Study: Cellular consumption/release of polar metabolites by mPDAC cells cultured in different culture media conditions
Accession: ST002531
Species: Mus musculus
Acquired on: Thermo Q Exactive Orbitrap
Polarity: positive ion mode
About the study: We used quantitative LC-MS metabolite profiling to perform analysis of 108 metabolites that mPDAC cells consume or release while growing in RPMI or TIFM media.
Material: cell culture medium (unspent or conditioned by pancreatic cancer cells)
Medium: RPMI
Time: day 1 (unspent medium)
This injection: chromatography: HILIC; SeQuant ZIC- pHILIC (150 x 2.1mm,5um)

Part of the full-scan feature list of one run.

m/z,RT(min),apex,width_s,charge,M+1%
405.200,12.51,5.8e4,47,-,-
159.582,12.55,4.8e4,25,-,-
272.118,12.57,1.3e5,13,-,-
261.122,12.60,4.8e5,46,1,13
262.898,12.68,4.8e4,22,-,-
136.043,12.72,5.1e5,85,-,-
262.889,12.72,2.2e5,11,-,-
142.939,12.74,2.9e5,15,-,-
183.966,12.74,1.9e5,15,-,-
257.933,12.74,1.2e5,10,-,-
252.978,12.74,8.1e4,11,-,-
198.190,12.76,4.8e5,21,-,-
164.921,12.76,2.0e5,18,-,-
382.837,12.76,6.1e4,7,-,-
137.984,12.76,5.3e4,16,-,-
205.948,12.76,4.7e4,17,-,-
215.017,12.80,8.1e4,10,-,-
221.037,12.82,3.1e5,10,-,-
262.064,12.82,4.8e4,6,-,-
236.056,12.84,1.4e5,8,-,-
189.160,12.84,1.1e5,27,-,-
326.197,12.84,6.1e4,75,-,-
293.223,12.86,5.3e4,128,-,-
276.145,12.86,4.6e4,42,-,-
638.329,12.88,5.9e4,6,-,-
234.186,12.90,6.1e4,75,-,-
213.094,12.90,6.0e4,47,-,-
424.163,12.90,6.0e4,6,-,-
264.160,12.90,5.6e4,45,-,-
190.958,12.92,4.7e4,18,-,-
138.128,12.94,7.3e4,6,-,-
190.050,12.94,5.0e4,39,-,-
215.103,12.94,4.8e4,81,-,-
138.039,12.94,4.7e4,25,-,-
97.076,12.94,4.6e4,19,-,-
330.203,12.94,4.4e4,113,-,-
138.108,12.96,3.3e5,6,-,-
164.067,12.96,1.5e5,155,-,-
133.104,12.96,1.5e5,18,-,-
220.134,12.96,1.1e5,144,-,-
201.088,12.96,8.1e4,18,-,-
212.085,12.96,8.1e4,101,-,-
212.165,12.96,4.9e4,33,-,-
138.136,12.96,4.8e4,17,-,-
186.113,12.96,4.8e4,42,-,-
74.079,12.98,2.9e5,10,-,-
138.106,12.98,6.9e4,22,-,-
252.145,12.98,5.6e4,42,-,-
424.001,12.98,4.8e4,19,-,-
261.160,12.98,4.5e4,8,-,-
246.207,12.98,4.5e4,48,-,-
523.460,12.98,4.5e4,8,-,-
70.065,13.00,3.9e5,23,-,-
130.108,13.00,1.2e5,29,-,-
182.078,13.00,1.1e5,14,-,-
211.075,13.00,7.0e4,12,-,-
84.064,13.00,5.7e4,96,-,-
103.956,13.00,5.4e4,39,-,-
865.316,13.00,5.0e4,33,-,-
149.060,13.00,4.6e4,14,-,-
85.051,13.00,4.6e4,44,-,-
350.415,13.00,4.4e4,24,-,-
254.114,13.02,1.3e5,44,-,-
638.345,13.02,8.7e4,18,-,-
217.054,13.02,7.8e4,16,-,-
216.092,13.02,5.6e4,22,-,-
119.100,13.02,4.7e4,21,-,-
170.137,13.02,4.5e4,24,-,-
133.103,13.04,4.0e5,19,1,18
212.106,13.04,8.9e4,67,-,-
159.583,13.04,8.6e4,22,-,-
133.106,13.04,7.2e4,24,-,-
128.350,13.04,6.2e4,22,-,-
145.986,13.04,5.6e4,37,-,-
662.500,13.04,5.4e4,17,-,-
141.066,13.04,5.3e4,42,-,-
297.218,13.04,5.2e4,48,-,-
246.171,13.04,4.7e4,12,-,-
134.095,13.06,3.0e5,22,-,-
138.109,13.06,2.8e5,19,-,-
193.134,13.06,2.2e5,167,-,-
138.119,13.06,1.5e5,23,-,-
177.062,13.06,1.4e5,17,-,-
120.084,13.06,1.3e5,20,-,-
155.080,13.06,6.4e4,18,-,-
133.138,13.06,5.5e4,18,-,-
138.157,13.06,5.0e4,12,-,-
188.958,13.06,4.8e4,180,-,-
300.202,13.06,4.8e4,141,-,-
138.132,13.06,4.5e4,18,-,-
344.229,13.06,4.4e4,40,-,-
523.466,13.06,4.4e4,28,-,-
164.930,13.08,1.4e5,55,-,-
138.122,13.08,1.2e5,17,-,-
174.149,13.08,7.2e4,128,-,-
238.119,13.08,5.8e4,24,-,-
173.093,13.08,5.3e4,50,-,-
242.908,13.08,4.9e4,24,-,-
156.102,13.08,4.6e4,93,-,-
222.071,13.08,4.6e4,14,-,-
139.111,13.10,2.6e5,23,-,-
400.888,13.10,1.3e5,68,-,-
154.087,13.10,5.7e4,30,-,-
482.406,13.12,4.7e4,36,-,-
245.195,13.12,4.7e4,30,-,-
133.113,13.14,1.1e5,23,-,-
138.130,13.14,9.2e4,22,-,-
139.121,13.14,6.2e4,16,-,-
138.099,13.14,6.1e4,24,-,-
184.134,13.14,4.5e4,13,-,-
224.129,13.16,7.0e4,79,-,-
173.129,13.16,4.7e4,134,-,-
147.081,13.16,4.4e4,87,-,-
138.092,13.18,5.7e4,16,-,-
203.956,13.18,4.4e4,76,-,-
298.220,13.20,1.5e5,25,-,-
208.134,13.20,5.1e4,57,-,-
189.135,13.22,1.1e5,21,-,-
306.182,13.22,7.2e4,114,-,-
104.074,13.24,4.5e4,28,-,-
438.150,13.26,1.6e5,13,-,-
452.882,13.26,5.6e4,52,-,-
120.104,13.28,4.2e5,5,-,-
196.159,13.32,2.0e5,22,-,-
164.113,13.32,5.2e4,17,-,-
120.104,13.34,2.8e5,11,-,-
161.129,13.34,7.5e4,18,-,-
168.152,13.36,1.8e5,17,-,-
104.067,13.36,5.3e4,25,-,-
159.584,13.36,4.7e4,9,-,-
120.066,13.46,6.1e4,67,-,-
128.954,13.48,4.8e5,103,-,-
202.922,13.48,4.8e4,63,-,-
320.214,13.52,1.5e5,40,-,-
405.200,13.52,5.6e4,55,-,-
319.162,13.54,2.5e5,28,1,16
168.946,13.56,7.6e4,69,-,-
137.111,13.63,8.2e4,18,-,-
79.990,13.63,5.2e4,55,-,-
193.095,13.65,5.6e4,39,-,-
316.189,13.69,8.8e4,55,-,-
322.911,13.71,9.2e4,65,-,-
212.087,13.71,6.9e4,10,-,-
261.122,13.75,5.2e5,47,1,13
277.096,13.75,5.3e4,38,-,-
302.148,13.77,9.6e4,36,-,-
360.324,13.79,5.1e4,33,-,-
131.090,13.83,1.6e5,5,-,-
104.067,13.83,5.4e4,36,-,-
106.972,13.85,4.9e4,81,-,-
130.081,13.91,6.3e4,6,-,-
130.091,13.91,4.4e4,6,-,-
84.081,13.95,4.5e5,7,-,-
147.103,13.99,8.3e4,17,-,-
142.087,13.99,5.9e4,103,-,-
130.092,14.01,1.6e5,13,-,-
161.097,14.01,1.1e5,111,-,-
212.106,14.01,1.1e5,21,-,-
147.130,14.01,1.0e5,19,-,-
147.094,14.01,7.7e4,18,-,-
225.091,14.01,6.9e4,24,-,-
97.992,14.01,6.3e4,25,-,-
250.052,14.01,6.1e4,25,-,-
180.087,14.01,5.7e4,79,-,-
159.641,14.01,5.6e4,10,-,-
130.101,14.01,5.6e4,18,-,-
221.017,14.01,5.2e4,33,-,-
311.036,14.01,5.2e4,7,-,-
339.177,14.01,4.4e4,17,-,-
143.040,14.03,1.3e5,97,-,-
214.100,14.03,1.2e5,24,-,-
240.171,14.03,6.8e4,41,-,-
147.087,14.03,5.4e4,19,-,-
147.160,14.03,5.3e4,14,-,-
553.954,14.03,4.7e4,8,-,-
84.081,14.05,6.2e5,16,1,8
191.077,14.05,5.9e5,19,1,6
169.095,14.05,3.7e5,14,-,-
152.130,14.05,2.5e5,18,-,-
364.221,14.05,1.3e5,12,-,-
135.123,14.05,7.7e4,16,-,-
315.159,14.05,6.6e4,18,-,-
469.016,14.05,6.5e4,17,-,-
154.130,14.05,6.2e4,17,-,-
234.078,14.07,6.6e5,25,1,9
212.106,14.07,1.1e5,16,-,-
131.083,14.07,5.5e4,10,-,-
447.033,14.07,5.3e4,16,-,-
289.054,14.07,4.9e4,19,-,-
148.110,14.09,3.8e5,17,-,-
359.165,14.09,1.0e5,12,-,-
363.047,14.09,7.9e4,22,-,-
242.159,14.09,6.9e4,84,-,-
293.219,14.09,6.0e4,7,-,-
191.103,14.09,6.0e4,22,-,-
340.191,14.09,5.7e4,11,-,-
266.079,14.09,4.9e4,19,-,-
481.017,14.09,4.7e4,23,-,-
147.108,14.11,3.9e5,14,-,-
130.083,14.11,1.6e5,11,-,-
160.181,14.11,1.0e5,24,-,-
135.103,14.11,7.3e4,17,-,-
197.097,14.11,5.8e4,16,-,-
129.076,14.11,5.4e4,24,-,-
89.098,14.11,5.0e4,13,-,-
167.716,14.11,4.7e4,18,-,-
231.070,14.13,1.6e5,20,-,-
147.121,14.13,1.6e5,19,-,-
638.325,14.13,7.8e4,10,-,-
130.093,14.13,6.5e4,11,-,-
297.042,14.13,5.5e4,23,-,-
158.118,14.13,5.4e4,29,-,-
278.212,14.13,5.1e4,52,-,-
131.163,14.13,4.8e4,147,-,-
246.207,14.13,4.4e4,12,-,-
212.085,14.15,1.2e5,27,-,-
131.084,14.15,7.6e4,6,-,-
101.108,14.15,5.8e4,12,-,-
168.069,14.15,5.7e4,17,-,-
277.180,14.15,4.7e4,13,-,-
147.096,14.17,1.1e5,5,-,-
147.132,14.17,8.7e4,4,-,-
212.128,14.17,8.2e4,31,-,-
119.040,14.17,6.3e4,37,-,-
196.081,14.17,4.6e4,37,-,-
346.983,14.31,6.3e4,13,-,-
70.065,14.33,2.7e5,5,-,-
351.938,14.33,1.0e5,17,-,-
181.130,14.35,1.7e5,7,-,-
159.579,14.35,1.4e5,4,-,-
197.017,14.35,1.1e5,37,-,-
418.895,14.35,8.0e4,7,-,-
330.203,14.35,4.9e4,13,-,-
452.882,14.37,5.9e4,13,-,-
115.996,14.37,5.4e4,6,-,-
424.129,14.39,1.8e5,6,-,-
175.179,14.39,1.2e5,5,-,-
92.482,14.39,6.8e4,6,-,-
74.097,14.41,3.6e5,149,-,-
158.611,14.43,9.8e4,6,-,-
115.940,14.45,1.2e5,10,-,-
206.054,14.45,1.2e5,10,-,-
903.643,14.45,1.0e5,10,-,-
181.130,14.47,4.4e5,21,-,-
662.506,14.47,2.3e5,8,-,-
74.226,14.47,1.6e5,11,-,-
155.107,14.47,1.4e5,14,-,-
395.815,14.47,1.0e5,10,-,-
469.805,14.49,1.2e5,7,-,-
166.967,14.49,1.1e5,10,-,-
85.199,14.49,8.6e4,10,-,-
79.115,14.49,7.9e4,10,-,-
175.180,14.51,3.8e5,8,-,-
253.097,14.51,3.3e5,17,-,-
74.079,14.51,2.5e5,12,-,-
159.096,14.51,2.4e5,13,-,-
146.712,14.51,1.2e5,12,-,-
553.998,14.53,2.9e5,8,-,-
238.181,14.53,1.6e5,244,-,-
320.607,14.53,1.4e5,10,-,-
175.086,14.55,5.3e5,12,-,-
753.777,14.55,1.9e5,19,-,-
197.555,14.55,1.8e5,24,-,-
169.395,14.55,1.6e5,11,-,-
78.099,14.55,1.6e5,24,-,-
167.031,14.55,1.6e5,15,-,-
109.254,14.55,1.2e5,10,-,-
73.917,14.55,1.2e5,14,-,-
219.083,14.57,5.9e5,32,-,-
350.235,14.57,4.3e5,12,-,-
175.084,14.57,4.2e5,23,-,-
159.640,14.57,3.0e5,24,-,-
182.146,14.57,2.7e5,13,-,-
175.074,14.57,2.4e5,13,-,-
74.223,14.57,2.2e5,14,-,-
184.731,14.57,2.2e5,26,-,-
168.775,14.57,2.1e5,31,-,-
85.209,14.57,2.0e5,11,-,-
119.329,14.57,2.0e5,24,-,-
75.486,14.57,1.4e5,12,-,-
117.451,14.57,1.4e5,25,-,-
183.144,14.59,5.1e5,24,-,-
74.097,14.59,4.4e5,21,-,-
159.579,14.59,4.0e5,10,-,-
424.005,14.59,2.9e5,24,-,-
523.343,14.59,2.6e5,13,-,-
92.482,14.59,2.1e5,24,-,-
162.562,14.59,2.1e5,24,-,-
175.022,14.59,2.1e5,18,-,-
340.991,14.59,2.1e5,12,-,-
102.889,14.59,1.8e5,17,-,-
688.071,14.59,1.8e5,10,-,-
98.819,14.59,1.6e5,15,-,-
83.753,14.59,1.4e5,18,-,-
98.824,14.59,1.3e5,7,-,-
86.032,14.59,1.2e5,30,-,-
73.064,14.61,3.4e5,19,-,-
74.079,14.61,3.1e5,5,-,-
313.176,14.61,2.4e5,8,-,-
205.904,14.61,2.4e5,18,-,-
165.625,14.61,2.4e5,21,-,-
256.782,14.61,2.4e5,21,-,-
192.272,14.61,2.4e5,24,-,-
158.611,14.61,2.3e5,17,-,-
294.445,14.61,2.2e5,29,-,-
384.585,14.61,2.1e5,27,-,-
173.115,14.61,2.1e5,18,-,-
287.218,14.61,2.0e5,15,-,-
211.764,14.61,2.0e5,24,-,-
90.458,14.61,1.8e5,11,-,-
541.355,14.61,1.8e5,7,-,-
136.105,14.61,1.8e5,27,-,-
201.666,14.61,1.7e5,15,-,-
128.709,14.61,1.7e5,30,-,-
237.908,14.61,1.7e5,14,-,-
108.151,14.61,1.7e5,27,-,-
98.810,14.61,1.6e5,19,-,-
85.202,14.61,1.6e5,23,-,-
137.987,14.61,1.6e5,13,-,-
74.852,14.61,1.6e5,25,-,-
89.217,14.61,1.6e5,23,-,-
87.603,14.61,1.4e5,25,-,-
74.202,14.61,1.3e5,15,-,-
77.766,14.61,1.1e5,8,-,-
392.227,14.63,3.8e5,15,-,-
350.418,14.63,3.1e5,26,-,-
203.121,14.63,3.0e5,26,-,-
216.327,14.63,2.7e5,23,-,-
411.561,14.63,2.3e5,26,-,-
109.809,14.63,2.1e5,26,-,-
301.949,14.63,2.1e5,30,-,-
294.449,14.63,2.0e5,18,-,-
98.790,14.63,1.9e5,12,-,-
264.962,14.63,1.9e5,8,-,-
227.563,14.63,1.6e5,13,-,-
74.539,14.63,1.6e5,21,-,-
82.647,14.63,1.6e5,24,-,-
88.808,14.63,1.5e5,14,-,-
79.115,14.63,1.5e5,27,-,-
157.109,14.65,3.5e5,27,-,-
393.195,14.65,2.7e5,18,-,-
753.787,14.65,2.7e5,17,-,-
586.850,14.65,2.3e5,23,-,-
245.196,14.65,2.3e5,23,-,-
221.040,14.65,2.1e5,29,-,-
107.608,14.65,2.1e5,24,-,-
99.431,14.65,1.9e5,24,-,-
144.157,14.65,1.8e5,27,-,-
146.713,14.65,1.8e5,17,-,-
400.244,14.65,1.8e5,5,-,-
437.021,14.65,1.8e5,21,-,-
81.562,14.65,1.7e5,21,-,-
74.215,14.65,1.6e5,26,-,-
164.113,14.67,6.4e5,36,-,-
135.115,14.67,4.5e5,17,-,-
638.319,14.67,4.2e5,20,-,-
219.109,14.67,3.9e5,25,-,-
360.174,14.67,2.1e5,26,-,-
92.482,14.67,2.0e5,7,-,-
104.427,14.67,1.9e5,29,-,-
753.999,14.67,1.8e5,7,-,-
130.864,14.67,1.8e5,25,-,-
80.151,14.67,1.6e5,15,-,-
98.002,14.67,1.5e5,21,-,-
113.241,14.67,1.5e5,19,-,-
159.581,14.69,5.7e5,30,-,-
87.079,14.69,4.4e5,17,-,-
553.966,14.69,3.5e5,10,-,-
159.522,14.69,2.9e5,25,-,-
250.887,14.69,2.4e5,23,-,-
469.814,14.69,2.3e5,12,-,-
182.146,14.69,2.3e5,17,-,-
179.133,14.69,2.2e5,7,-,-
98.806,14.69,2.1e5,13,-,-
85.193,14.69,2.1e5,10,-,-
85.261,14.69,2.1e5,26,-,-
88.810,14.69,2.0e5,20,-,-
115.618,14.69,1.8e5,21,-,-
119.963,14.69,1.7e5,17,-,-
167.026,14.69,1.7e5,11,-,-
106.000,14.69,1.6e5,24,-,-
82.284,14.69,1.5e5,18,-,-
72.699,14.69,1.4e5,11,-,-
175.058,14.71,5.9e5,18,-,-
865.322,14.71,3.1e5,12,-,-
175.080,14.71,3.0e5,17,-,-
74.024,14.71,3.0e5,20,-,-
81.207,14.71,1.8e5,11,-,-
121.901,14.71,1.5e5,19,-,-
74.229,14.71,1.3e5,14,-,-
98.799,14.71,1.3e5,17,-,-
662.504,14.73,3.7e5,23,-,-
133.073,14.73,2.9e5,20,-,-
167.015,14.73,2.4e5,10,-,-
206.204,14.73,2.3e5,7,-,-
98.808,14.73,2.2e5,13,-,-
232.649,14.73,2.1e5,29,-,-
74.210,14.73,2.0e5,10,-,-
74.208,14.73,1.9e5,11,-,-
97.534,14.73,1.8e5,26,-,-
